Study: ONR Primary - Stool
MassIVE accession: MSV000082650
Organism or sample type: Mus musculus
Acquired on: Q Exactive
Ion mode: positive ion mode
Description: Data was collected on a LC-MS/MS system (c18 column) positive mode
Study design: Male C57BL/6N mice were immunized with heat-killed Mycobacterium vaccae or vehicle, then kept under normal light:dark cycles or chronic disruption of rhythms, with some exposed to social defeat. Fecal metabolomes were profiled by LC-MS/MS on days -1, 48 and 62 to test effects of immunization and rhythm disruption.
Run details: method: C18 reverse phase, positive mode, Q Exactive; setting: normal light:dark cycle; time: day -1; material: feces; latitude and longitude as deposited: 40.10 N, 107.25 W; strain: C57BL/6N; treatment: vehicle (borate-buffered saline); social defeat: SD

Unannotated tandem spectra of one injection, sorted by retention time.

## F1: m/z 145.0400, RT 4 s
#mz;Relative intensity
122.0192;999
121.9662;144
97.0077;85
84.9596;163

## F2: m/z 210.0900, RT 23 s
#mz;Relative intensity
210.0898;699
201.0179;41
192.0652;40
182.0806;116
164.0819;999
150.0542;76
122.0600;49
84.9598;43

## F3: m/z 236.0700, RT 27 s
#mz;Relative intensity
236.0665;999
218.0815;67
208.0929;30
208.0716;471
194.0453;35
190.0611;859
95.0602;142

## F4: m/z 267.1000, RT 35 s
#mz;Relative intensity
267.0999;110
250.0704;999
249.0867;118
232.0608;108
222.0761;288
208.0603;881
207.0762;234
206.1190;63
192.0650;86
136.0619;284

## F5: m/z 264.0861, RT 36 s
#mz;Relative intensity
264.0848;999
247.0794;264
246.0756;378
222.0763;592
204.0659;275
194.0813;237
182.1290;236
176.0704;253
160.0762;420
87.0440;408

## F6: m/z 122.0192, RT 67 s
#mz;Relative intensity
122.0192;999
116.9661;69
104.0085;15
99.0034;35
97.0076;226
90.9476;42
78.9972;45
72.9375;85
62.9294;104
60.9869;14

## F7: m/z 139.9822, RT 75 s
#mz;Relative intensity
139.9822;427
117.9664;36
116.9659;999
80.9451;188
74.0967;337
67.9352;90

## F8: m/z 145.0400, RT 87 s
#mz;Relative intensity
122.0193;999
121.9662;230
97.0077;77
84.9597;118
62.9296;36

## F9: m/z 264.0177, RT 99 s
#mz;Relative intensity
264.0175;999
256.0490;253
238.0379;400
220.0285;86

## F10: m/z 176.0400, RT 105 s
#mz;Relative intensity
153.0250;136
151.0244;120
146.0603;197
142.0197;999
133.0137;153
132.0562;112
102.0063;118
73.9003;94

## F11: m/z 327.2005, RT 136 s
#mz;Relative intensity
152.0188;62
133.0857;483
89.0596;999
84.0808;110

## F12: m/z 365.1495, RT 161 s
#mz;Relative intensity
365.1507;85
348.1249;36
291.0650;72
266.0896;33
265.0859;999
247.0759;34
146.0363;103
120.0572;328
119.0492;525
91.0543;105

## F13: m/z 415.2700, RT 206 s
#mz;Relative intensity
415.2655;999
347.2049;79
235.0290;81
215.9161;75
181.0497;410
58.8897;67
54.9089;66

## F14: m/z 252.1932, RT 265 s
#mz;Relative intensity
252.1936;999
135.6700;63
125.6601;60
121.9568;66
109.7047;55
85.7635;48
84.9875;58
75.5090;54
62.3403;53
52.7085;48

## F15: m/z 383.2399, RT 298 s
#mz;Relative intensity
383.2422;999
262.2680;74
167.1453;59
166.9771;67
163.1479;76
134.8982;66
107.0854;62
85.0283;97
81.0698;104
53.0192;51

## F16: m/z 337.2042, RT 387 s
#mz;Relative intensity
337.2047;999
319.1927;251
262.9162;31
250.2972;32
107.0747;32

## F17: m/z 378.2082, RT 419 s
#mz;Relative intensity
355.1918;571
353.1776;59
337.1814;999
335.1676;392
199.1106;54
113.9814;42
105.9059;50
95.9416;48
63.0726;37

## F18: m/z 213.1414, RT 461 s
#mz;Relative intensity
213.1420;472
160.0891;91
149.9403;999
148.9692;97
148.9433;81
145.0426;281
131.9293;461
129.0476;72
90.9030;65
88.0754;78

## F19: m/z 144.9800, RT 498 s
#mz;Relative intensity
144.9821;36
121.9661;999
103.9555;135
62.9294;192

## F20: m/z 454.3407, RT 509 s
#mz;Relative intensity
454.3408;999
305.2807;59
172.0496;161
71.0265;24
56.9216;23

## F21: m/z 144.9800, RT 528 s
#mz;Relative intensity
144.9820;36
121.9660;999
103.9554;144
62.9294;185

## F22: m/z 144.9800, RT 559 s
#mz;Relative intensity
144.9822;31
121.9661;999
103.9555;138
62.9294;189

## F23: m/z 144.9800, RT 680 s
#mz;Relative intensity
121.9661;999
103.9556;134
62.9294;218

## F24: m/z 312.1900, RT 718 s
#mz;Relative intensity
312.1927;291
266.9107;639
254.1391;297
248.8998;999
247.9037;270
230.1400;355
210.9211;145
192.9103;404
174.8996;238
84.9599;339
